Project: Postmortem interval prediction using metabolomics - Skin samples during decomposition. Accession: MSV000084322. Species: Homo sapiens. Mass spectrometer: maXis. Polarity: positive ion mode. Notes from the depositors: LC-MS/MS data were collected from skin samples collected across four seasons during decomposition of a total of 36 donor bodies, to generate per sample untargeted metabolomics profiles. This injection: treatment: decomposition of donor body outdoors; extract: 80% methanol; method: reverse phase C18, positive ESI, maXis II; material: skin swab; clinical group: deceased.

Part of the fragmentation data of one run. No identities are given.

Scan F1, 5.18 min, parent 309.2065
ion 123.098: 45 | ion 123.119: 60 | ion 136.116: 48 | ion 149.125: 57 | ion 167.027: 35 | ion 171.102: 45 | ion 180.792: 27 | ion 181.070: 45 | ion 182.089: 43 | ion 189.097: 53 | ion 193.108: 48 | ion 203.177: 46 | ion 221.163: 23 | ion 223.043: 37 | ion 229.060: 42 | ion 245.069: 47 | ion 251.158: 30 | ion 273.129: 43 | ion 273.187: 66 | ion 275.196: 75 | ion 287.129: 46 | ion 289.189: 33 | ion 289.219: 36 | ion 291.143: 38 | ion 291.211: 100 | ion 292.174: 65 | ion 307.108: 48 | ion 307.198: 61

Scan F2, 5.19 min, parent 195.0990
ion 105.039: 12 | ion 121.100: 13 | ion 149.053: 10 | ion 167.068: 11 | ion 177.166: 14 | ion 195.098: 100

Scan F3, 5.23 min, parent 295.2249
ion 99.079: 17 | ion 100.109: 14 | ion 105.029: 20 | ion 107.085: 14 | ion 121.104: 24 | ion 125.095: 18 | ion 127.094: 19 | ion 149.025: 14 | ion 149.135: 28 | ion 151.097: 14 | ion 156.877: 18 | ion 163.114: 30 | ion 167.104: 16 | ion 189.114: 14 | ion 197.018: 20 | ion 233.225: 20 | ion 253.181: 14 | ion 259.215: 23 | ion 260.179: 16 | ion 261.228: 21 | ion 265.218: 25 | ion 277.221: 56 | ion 279.183: 15 | ion 279.233: 63 | ion 293.112: 15 | ion 293.181: 18 | ion 293.211: 21 | ion 295.222: 100

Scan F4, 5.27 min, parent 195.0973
ion 81.069: 14 | ion 94.074: 10 | ion 97.062: 19 | ion 105.039: 3 | ion 125.063: 12 | ion 137.105: 17 | ion 149.135: 31 | ion 151.037: 11 | ion 154.085: 8 | ion 159.119: 19 | ion 184.050: 7 | ion 195.099: 100

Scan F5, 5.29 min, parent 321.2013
ion 99.081: 21 | ion 146.944: 28 | ion 161.059: 22 | ion 167.107: 16 | ion 169.082: 14 | ion 171.971: 28 | ion 173.226: 8 | ion 176.088: 13 | ion 215.019: 17 | ion 229.078: 22 | ion 235.165: 21 | ion 242.104: 18 | ion 244.035: 5 | ion 247.136: 33 | ion 259.163: 14 | ion 271.161: 17 | ion 279.190: 16 | ion 281.156: 16 | ion 301.074: 24 | ion 301.206: 32 | ion 301.303: 30 | ion 318.134: 5 | ion 319.218: 25 | ion 319.245: 15 | ion 319.270: 39 | ion 319.308: 41 | ion 321.198: 100

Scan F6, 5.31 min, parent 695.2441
ion 192.068: 4 | ion 305.213: 4 | ion 311.123: 4 | ion 318.284: 6 | ion 335.210: 8 | ion 337.055: 7 | ion 337.103: 40 | ion 338.106: 9 | ion 351.222: 5 | ion 365.125: 9 | ion 381.129: 100 | ion 381.232: 5 | ion 382.129: 20 | ion 383.138: 6 | ion 383.248: 5 | ion 397.224: 5 | ion 401.169: 5 | ion 693.447: 5

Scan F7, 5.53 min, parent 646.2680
ion 149.059: 43 | ion 150.057: 6 | ion 315.120: 31 | ion 316.121: 4 | ion 329.136: 6 | ion 329.166: 5 | ion 331.156: 8 | ion 331.189: 8 | ion 332.125: 8 | ion 333.204: 9 | ion 337.105: 100 | ion 338.106: 17

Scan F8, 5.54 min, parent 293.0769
ion 97.065: 3 | ion 105.053: 2 | ion 123.035: 3 | ion 145.115: 3 | ion 149.019: 2 | ion 149.058: 10 | ion 151.095: 4 | ion 156.045: 4 | ion 165.125: 4 | ion 165.162: 3 | ion 175.097: 4 | ion 192.078: 3 | ion 197.003: 2 | ion 197.100: 3 | ion 249.221: 2 | ion 256.773: 3 | ion 275.210: 2 | ion 290.764: 2 | ion 291.155: 5 | ion 291.189: 6 | ion 293.079: 100

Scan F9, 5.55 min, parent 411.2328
ion 98.051: 87 | ion 111.078: 49 | ion 163.075: 69 | ion 163.096: 69 | ion 184.075: 87 | ion 191.095: 60 | ion 213.033: 57 | ion 222.171: 67 | ion 226.074: 63 | ion 227.039: 87 | ion 235.165: 69 | ion 237.224: 64 | ion 245.187: 100 | ion 269.133: 55 | ion 279.136: 85 | ion 297.236: 70 | ion 304.204: 49 | ion 309.060: 39 | ion 309.211: 60 | ion 334.018: 39 | ion 345.681: 30 | ion 377.148: 87 | ion 377.211: 58 | ion 388.196: 19 | ion 389.161: 45 | ion 393.298: 57 | ion 393.699: 33 | ion 404.291: 30

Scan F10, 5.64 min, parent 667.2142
ion 223.031: 5 | ion 233.070: 13 | ion 253.054: 5 | ion 293.164: 4 | ion 337.105: 100 | ion 337.205: 4 | ion 337.238: 10 | ion 338.103: 9 | ion 338.234: 8 | ion 339.079: 4 | ion 349.188: 6 | ion 351.073: 4 | ion 351.135: 5 | ion 351.216: 4 | ion 351.256: 4 | ion 353.083: 12 | ion 353.151: 8 | ion 353.182: 4 | ion 353.241: 5 | ion 355.192: 9 | ion 355.282: 4 | ion 511.155: 5 | ion 533.180: 4 | ion 665.348: 7 | ion 665.445: 5

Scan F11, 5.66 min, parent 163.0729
ion 105.033: 45 | ion 163.074: 100

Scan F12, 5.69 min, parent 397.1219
ion 97.101: 12 | ion 109.065: 12 | ion 119.087: 10 | ion 149.053: 22 | ion 160.995: 15 | ion 163.078: 54 | ion 205.080: 13 | ion 231.059: 14 | ion 232.073: 17 | ion 245.073: 100 | ion 246.066: 33 | ion 259.043: 16 | ion 265.147: 11 | ion 282.153: 11 | ion 286.110: 18 | ion 295.186: 9 | ion 303.958: 12 | ion 337.109: 19 | ion 337.211: 12 | ion 341.068: 10 | ion 371.096: 10 | ion 375.222: 12 | ion 379.035: 10 | ion 380.294: 10 | ion 395.093: 23 | ion 395.219: 30 | ion 395.259: 11 | ion 395.296: 13

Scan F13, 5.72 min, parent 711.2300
ion 89.059: 13 | ion 231.061: 14 | ion 231.122: 14 | ion 235.130: 10 | ion 241.161: 9 | ion 245.045: 12 | ion 245.077: 41 | ion 246.079: 13 | ion 322.088: 10 | ion 335.220: 10 | ion 337.106: 100 | ion 338.079: 15 | ion 338.112: 22 | ion 345.135: 14 | ion 365.134: 36 | ion 367.122: 13 | ion 377.245: 10 | ion 397.128: 81 | ion 397.220: 10 | ion 398.135: 23 | ion 398.230: 12 | ion 399.109: 11 | ion 399.169: 12 | ion 401.151: 15 | ion 401.208: 44 | ion 403.193: 9 | ion 433.259: 19 | ion 709.397: 17

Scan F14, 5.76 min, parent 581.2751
ion 110.101: 12 | ion 119.052: 12 | ion 133.085: 18 | ion 185.136: 18 | ion 203.115: 12 | ion 205.110: 12 | ion 228.068: 12 | ion 241.165: 12 | ion 265.144: 14 | ion 267.143: 37 | ion 267.161: 39 | ion 268.166: 18 | ion 273.220: 12 | ion 299.097: 12 | ion 337.105: 100 | ion 350.141: 13 | ion 351.117: 70 | ion 352.119: 33 | ion 353.108: 16 | ion 359.197: 13 | ion 365.136: 14 | ion 370.295: 16 | ion 404.230: 12 | ion 421.167: 13 | ion 427.258: 16 | ion 578.439: 15 | ion 579.202: 17 | ion 579.322: 29

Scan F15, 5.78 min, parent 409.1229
ion 91.032: 9 | ion 126.057: 15 | ion 144.087: 13 | ion 159.113: 10 | ion 173.073: 10 | ion 187.138: 9 | ion 189.093: 11 | ion 223.095: 7 | ion 231.022: 11 | ion 231.142: 6 | ion 239.173: 14 | ion 240.201: 8 | ion 241.198: 7 | ion 259.207: 11 | ion 275.047: 7 | ion 279.197: 18 | ion 287.213: 12 | ion 291.231: 6 | ion 294.123: 6 | ion 311.225: 6 | ion 327.242: 9 | ion 341.226: 11 | ion 358.197: 10 | ion 373.248: 12 | ion 392.245: 8 | ion 407.159: 21 | ion 407.246: 25 | ion 409.121: 100

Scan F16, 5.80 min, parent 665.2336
ion 325.202: 4 | ion 337.105: 100 | ion 338.105: 7 | ion 345.179: 19 | ion 346.179: 6 | ion 351.120: 59 | ion 352.122: 10 | ion 353.128: 5 | ion 353.150: 5 | ion 663.438: 21

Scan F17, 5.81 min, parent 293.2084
ion 95.032: 20 | ion 95.054: 24 | ion 97.064: 25 | ion 105.035: 57 | ion 127.073: 10 | ion 149.029: 17 | ion 171.029: 21 | ion 171.104: 28 | ion 177.126: 23 | ion 191.110: 21 | ion 205.195: 16 | ion 211.931: 23 | ion 219.098: 14 | ion 227.104: 21 | ion 229.196: 24 | ion 235.169: 24 | ion 245.182: 23 | ion 248.220: 31 | ion 263.088: 13 | ion 267.065: 14 | ion 268.977: 20 | ion 275.169: 33 | ion 276.197: 40 | ion 277.204: 34 | ion 278.046: 15 | ion 291.116: 16 | ion 291.191: 40 | ion 293.207: 100

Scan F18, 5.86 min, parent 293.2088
ion 105.025: 9 | ion 107.078: 7 | ion 119.083: 5 | ion 149.025: 12 | ion 151.113: 8 | ion 153.095: 9 | ion 165.119: 8 | ion 167.092: 8 | ion 167.114: 8 | ion 175.089: 6 | ion 177.088: 8 | ion 178.098: 9 | ion 181.123: 6 | ion 183.102: 5 | ion 195.129: 6 | ion 202.155: 8 | ion 241.184: 4 | ion 247.191: 5 | ion 252.083: 6 | ion 253.020: 7 | ion 253.149: 10 | ion 257.195: 6 | ion 274.186: 8 | ion 275.195: 11 | ion 277.229: 15 | ion 291.039: 5 | ion 291.189: 16 | ion 293.205: 100

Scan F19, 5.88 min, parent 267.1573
ion 93.072: 14 | ion 95.086: 18 | ion 98.982: 23 | ion 101.068: 10 | ion 109.101: 19 | ion 129.087: 15 | ion 137.042: 22 | ion 149.108: 16 | ion 151.140: 12 | ion 165.124: 22 | ion 167.109: 13 | ion 193.150: 11 | ion 197.153: 16 | ion 205.200: 19 | ion 209.168: 15 | ion 231.208: 13 | ion 247.177: 11 | ion 249.153: 17 | ion 249.230: 8 | ion 250.207: 8 | ion 261.106: 12 | ion 265.169: 6 | ion 267.156: 100

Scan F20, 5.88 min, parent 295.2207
ion 98.070: 23 | ion 121.098: 25 | ion 124.080: 19 | ion 125.100: 20 | ion 139.153: 21 | ion 147.074: 19 | ion 151.071: 21 | ion 159.101: 24 | ion 161.132: 22 | ion 164.112: 34 | ion 165.113: 20 | ion 171.108: 18 | ion 177.119: 18 | ion 191.042: 20 | ion 195.143: 24 | ion 233.215: 20 | ion 237.219: 20 | ion 242.202: 18 | ion 248.195: 19 | ion 249.190: 25 | ion 253.095: 20 | ion 253.129: 22 | ion 269.142: 21 | ion 277.215: 100 | ion 279.221: 22 | ion 293.175: 33 | ion 293.208: 57 | ion 295.223: 66

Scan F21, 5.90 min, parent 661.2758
ion 95.085: 7 | ion 135.122: 9 | ion 149.094: 7 | ion 172.120: 7 | ion 177.113: 7 | ion 201.070: 8 | ion 237.270: 7 | ion 267.049: 9 | ion 283.144: 10 | ion 337.101: 59 | ion 338.114: 9 | ion 342.144: 8 | ion 345.175: 23 | ion 347.157: 100 | ion 348.162: 11 | ion 349.196: 10 | ion 350.126: 9 | ion 365.108: 14 | ion 365.147: 10 | ion 365.224: 9 | ion 366.135: 13 | ion 367.166: 9 | ion 501.234: 9 | ion 575.307: 8 | ion 621.151: 9 | ion 658.331: 10 | ion 658.384: 7 | ion 659.446: 7

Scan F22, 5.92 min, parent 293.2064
ion 89.062: 4 | ion 95.049: 3 | ion 107.068: 2 | ion 133.087: 4 | ion 165.135: 2 | ion 171.207: 1 | ion 175.945: 2 | ion 195.136: 5 | ion 196.998: 3 | ion 203.182: 3 | ion 209.010: 6 | ion 213.125: 4 | ion 225.100: 2 | ion 233.142: 3 | ion 247.160: 3 | ion 275.158: 3 | ion 275.194: 15 | ion 276.194: 2 | ion 277.213: 10 | ion 290.285: 3 | ion 291.193: 5 | ion 293.208: 100

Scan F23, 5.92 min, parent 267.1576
ion 95.087: 15 | ion 114.923: 12 | ion 143.094: 16 | ion 155.044: 14 | ion 166.124: 14 | ion 167.109: 19 | ion 168.099: 11 | ion 181.118: 12 | ion 185.034: 12 | ion 197.158: 11 | ion 201.009: 13 | ion 205.184: 18 | ion 231.213: 17 | ion 249.145: 16 | ion 249.218: 15 | ion 250.233: 14 | ion 251.128: 9 | ion 251.188: 12 | ion 267.158: 100

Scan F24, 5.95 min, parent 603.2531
ion 261.108: 99 | ion 262.078: 6 | ion 262.111: 10 | ion 365.136: 100 | ion 366.135: 23 | ion 367.140: 5

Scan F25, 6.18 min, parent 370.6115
ion 99.081: 4 | ion 105.032: 48 | ion 106.025: 4 | ion 129.049: 4 | ion 163.030: 5 | ion 163.074: 100 | ion 164.076: 10 | ion 212.980: 4 | ion 311.052: 9 | ion 317.014: 6 | ion 368.142: 15

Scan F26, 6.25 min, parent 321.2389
ion 105.069: 2 | ion 107.081: 1 | ion 125.122: 3 | ion 137.072: 5 | ion 137.100: 2 | ion 147.120: 2 | ion 149.057: 5 | ion 151.098: 3 | ion 193.054: 5 | ion 200.085: 1 | ion 219.194: 4 | ion 237.148: 4 | ion 239.004: 3 | ion 245.221: 2 | ion 257.078: 4 | ion 263.236: 6 | ion 281.213: 3 | ion 281.253: 2 | ion 293.165: 4 | ion 303.187: 1 | ion 313.129: 3 | ion 318.763: 3 | ion 319.222: 8 | ion 319.307: 2 | ion 321.237: 100

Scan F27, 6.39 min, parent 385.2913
ion 117.087: 3 | ion 125.022: 3 | ion 148.060: 3 | ion 149.059: 3 | ion 151.076: 1 | ion 166.092: 2 | ion 181.154: 2 | ion 228.170: 3 | ion 231.092: 2 | ion 268.121: 3 | ion 271.211: 3 | ion 298.089: 2 | ion 311.179: 3 | ion 313.174: 2 | ion 349.291: 2 | ion 356.240: 2 | ion 371.219: 3 | ion 383.281: 4 | ion 385.289: 100

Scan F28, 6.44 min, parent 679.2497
ion 337.103: 42 | ion 338.103: 10 | ion 365.135: 100 | ion 366.138: 24

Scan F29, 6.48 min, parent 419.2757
ion 85.099: 1 | ion 89.061: 1 | ion 105.037: 2 | ion 110.109: 1 | ion 113.123: 1 | ion 133.073: 2 | ion 133.087: 1 | ion 143.098: 1 | ion 163.073: 26 | ion 164.072: 9 | ion 187.023: 2 | ion 189.119: 1 | ion 207.032: 1 | ion 211.149: 1 | ion 215.023: 1 | ion 221.115: 1 | ion 239.153: 3 | ion 240.135: 1 | ion 243.088: 1 | ion 283.173: 2 | ion 293.137: 2 | ion 299.794: 1 | ion 301.145: 1 | ion 329.189: 2 | ion 333.162: 2 | ion 404.281: 1 | ion 417.303: 2 | ion 419.274: 100

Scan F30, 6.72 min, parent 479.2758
ion 136.998: 25 | ion 172.999: 6 | ion 191.010: 10 | ion 193.058: 11 | ion 200.992: 8 | ion 219.005: 100 | ion 220.009: 6 | ion 237.013: 14 | ion 249.104: 4 | ion 275.068: 14 | ion 283.175: 9 | ion 293.074: 8 | ion 349.140: 43 | ion 350.148: 6 | ion 405.202: 25 | ion 406.203: 7 | ion 423.216: 17 | ion 465.375: 18 | ion 479.277: 92

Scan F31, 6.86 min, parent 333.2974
ion 89.067: 13 | ion 91.051: 21 | ion 107.066: 15 | ion 133.085: 17 | ion 149.063: 39 | ion 150.055: 9 | ion 151.062: 18 | ion 151.096: 100 | ion 152.086: 7 | ion 171.108: 6 | ion 187.100: 7 | ion 240.268: 26 | ion 241.247: 11 | ion 251.072: 6 | ion 271.122: 6 | ion 271.262: 5 | ion 309.178: 7 | ion 315.081: 8 | ion 316.126: 5 | ion 327.075: 5 | ion 331.185: 6 | ion 331.220: 4 | ion 333.295: 51

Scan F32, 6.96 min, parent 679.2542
ion 337.104: 52 | ion 338.106: 10 | ion 365.136: 100 | ion 366.140: 19 | ion 677.476: 24

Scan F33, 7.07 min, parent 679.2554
ion 337.101: 46 | ion 338.108: 6 | ion 365.135: 100 | ion 366.138: 15 | ion 677.476: 23

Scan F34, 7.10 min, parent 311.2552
ion 115.080: 65 | ion 125.127: 24 | ion 139.110: 53 | ion 141.158: 52 | ion 163.110: 75 | ion 163.153: 33 | ion 183.171: 38 | ion 187.125: 19 | ion 195.136: 100 | ion 205.107: 65 | ion 219.203: 41 | ion 237.106: 34 | ion 249.266: 58 | ion 251.079: 78 | ion 251.266: 64 | ion 275.272: 92 | ion 276.284: 67 | ion 293.191: 74 | ion 293.213: 59 | ion 293.276: 33 | ion 295.188: 42 | ion 309.203: 45

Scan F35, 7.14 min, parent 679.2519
ion 337.104: 48 | ion 338.108: 14 | ion 365.135: 100 | ion 366.136: 26 | ion 677.483: 22

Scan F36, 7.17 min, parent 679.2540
ion 337.105: 41 | ion 338.099: 5 | ion 365.136: 100 | ion 366.139: 24 | ion 367.125: 4 | ion 677.492: 8

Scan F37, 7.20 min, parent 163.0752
ion 104.994: 11 | ion 105.034: 49 | ion 163.073: 100

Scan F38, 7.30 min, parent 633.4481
ion 85.037: 35 | ion 105.034: 18 | ion 167.131: 20 | ion 191.107: 19 | ion 203.062: 18 | ion 221.079: 19 | ion 247.208: 18 | ion 259.125: 25 | ion 297.026: 26 | ion 317.245: 17 | ion 319.185: 17 | ion 323.197: 20 | ion 333.271: 18 | ion 335.240: 28 | ion 337.099: 39 | ion 339.105: 19 | ion 363.273: 23 | ion 398.289: 20 | ion 409.276: 18 | ion 413.096: 23 | ion 421.182: 20 | ion 469.352: 19 | ion 475.333: 20 | ion 601.435: 19 | ion 613.403: 19 | ion 630.366: 20 | ion 631.390: 100 | ion 631.458: 44

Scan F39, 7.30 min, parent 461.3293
ion 83.062: 57 | ion 153.083: 34 | ion 189.115: 41 | ion 216.156: 36 | ion 233.078: 50 | ion 233.189: 36 | ion 241.124: 38 | ion 241.195: 34 | ion 260.164: 34 | ion 275.143: 48 | ion 284.224: 40 | ion 287.046: 41 | ion 287.157: 37 | ion 333.220: 37 | ion 385.261: 41 | ion 394.350: 37 | ion 401.342: 38 | ion 422.350: 38 | ion 423.313: 36 | ion 427.332: 33 | ion 440.359: 100 | ion 441.308: 43 | ion 445.367: 44 | ion 446.336: 38 | ion 446.397: 40 | ion 458.376: 94 | ion 459.289: 62 | ion 459.365: 64

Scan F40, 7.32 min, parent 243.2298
ion 103.088: 10 | ion 111.083: 10 | ion 117.091: 9 | ion 146.116: 13 | ion 181.157: 9 | ion 187.150: 9 | ion 200.199: 10 | ion 243.227: 100

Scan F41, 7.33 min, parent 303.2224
ion 145.088: 100 | ion 145.882: 5 | ion 146.092: 27 | ion 185.148: 17 | ion 201.150: 36 | ion 226.177: 8

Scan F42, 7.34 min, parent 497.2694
ion 107.085: 9 | ion 111.084: 6 | ion 177.113: 7 | ion 178.095: 6 | ion 203.068: 7 | ion 261.091: 8 | ion 261.110: 10 | ion 273.183: 6 | ion 277.215: 9 | ion 278.222: 6 | ion 345.679: 6 | ion 365.078: 12 | ion 365.200: 19 | ion 367.201: 8 | ion 386.125: 6 | ion 393.196: 14 | ion 394.212: 6 | ion 441.210: 19 | ion 443.220: 10 | ion 479.393: 22 | ion 480.395: 12 | ion 480.962: 6 | ion 495.121: 7 | ion 495.192: 11 | ion 495.233: 48 | ion 495.260: 59 | ion 495.366: 20 | ion 497.274: 100

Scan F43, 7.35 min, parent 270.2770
ion 125.097: 8 | ion 138.108: 8 | ion 163.149: 5 | ion 172.119: 12 | ion 228.162: 5 | ion 229.906: 4 | ion 251.154: 4 | ion 270.277: 100

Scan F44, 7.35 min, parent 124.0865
ion 123.072: 11 | ion 124.086: 100

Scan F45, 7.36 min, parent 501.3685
ion 95.050: 3 | ion 97.094: 4 | ion 150.127: 4 | ion 169.094: 4 | ion 223.034: 5 | ion 223.077: 3 | ion 227.131: 4 | ion 228.139: 3 | ion 241.038: 3 | ion 257.029: 3 | ion 259.152: 4 | ion 261.103: 11 | ion 283.255: 5 | ion 299.211: 3 | ion 311.168: 3 | ion 311.286: 3 | ion 373.730: 3 | ion 407.323: 4 | ion 436.389: 4 | ion 443.314: 4 | ion 459.292: 4 | ion 463.352: 4 | ion 464.371: 3 | ion 481.319: 5 | ion 498.378: 5 | ion 499.226: 5 | ion 499.331: 10 | ion 501.372: 100

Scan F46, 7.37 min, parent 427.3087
ion 101.101: 12 | ion 155.134: 7 | ion 175.107: 8 | ion 202.123: 11 | ion 207.177: 11 | ion 217.202: 8 | ion 223.066: 8 | ion 251.122: 8 | ion 253.138: 12 | ion 263.205: 7 | ion 272.219: 8 | ion 282.255: 8 | ion 285.158: 6 | ion 289.163: 9 | ion 289.218: 8 | ion 297.133: 10 | ion 307.263: 7 | ion 311.280: 11 | ion 313.266: 10 | ion 339.208: 9 | ion 381.343: 6 | ion 389.353: 7 | ion 407.277: 8 | ion 407.329: 13 | ion 408.300: 7 | ion 411.324: 8 | ion 411.357: 11 | ion 427.306: 100

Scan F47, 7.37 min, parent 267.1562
ion 138.991: 21 | ion 240.217: 28 | ion 249.141: 17 | ion 267.155: 100

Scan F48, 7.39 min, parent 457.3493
ion 111.075: 41 | ion 121.102: 41 | ion 155.144: 38 | ion 162.113: 51 | ion 166.099: 53 | ion 169.099: 38 | ion 177.093: 44 | ion 181.012: 32 | ion 185.042: 46 | ion 186.130: 35 | ion 211.169: 41 | ion 217.168: 41 | ion 225.136: 53 | ion 233.170: 41 | ion 251.170: 35 | ion 281.142: 34 | ion 283.264: 39 | ion 289.175: 36 | ion 327.090: 54 | ion 362.194: 36 | ion 381.231: 52 | ion 410.274: 45 | ion 415.369: 48 | ion 439.329: 38 | ion 441.325: 72 | ion 441.364: 35 | ion 455.319: 100 | ion 455.370: 54

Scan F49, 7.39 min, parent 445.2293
ion 109.100: 5 | ion 125.097: 6 | ion 188.125: 6 | ion 189.147: 5 | ion 191.147: 5 | ion 199.103: 8 | ion 199.143: 5 | ion 216.026: 5 | ion 233.075: 15 | ion 234.067: 7 | ion 242.159: 6 | ion 259.031: 11 | ion 271.185: 6 | ion 287.169: 11 | ion 310.200: 6 | ion 377.327: 5 | ion 386.344: 6 | ion 387.346: 5 | ion 389.160: 6 | ion 389.180: 10 | ion 390.163: 7 | ion 407.334: 8 | ion 411.357: 21 | ion 427.332: 9 | ion 443.193: 7 | ion 443.246: 10 | ion 443.330: 60 | ion 445.233: 100

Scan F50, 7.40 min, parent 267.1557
ion 97.098: 13 | ion 105.028: 12 | ion 123.062: 18 | ion 189.139: 12 | ion 207.094: 14 | ion 223.185: 12 | ion 249.188: 13 | ion 265.247: 23 | ion 267.155: 100

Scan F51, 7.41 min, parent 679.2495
ion 184.069: 6 | ion 337.098: 61 | ion 338.106: 10 | ion 339.122: 5 | ion 365.050: 5 | ion 365.133: 100 | ion 366.027: 4 | ion 366.134: 17 | ion 367.133: 5 | ion 677.244: 7 | ion 677.484: 6
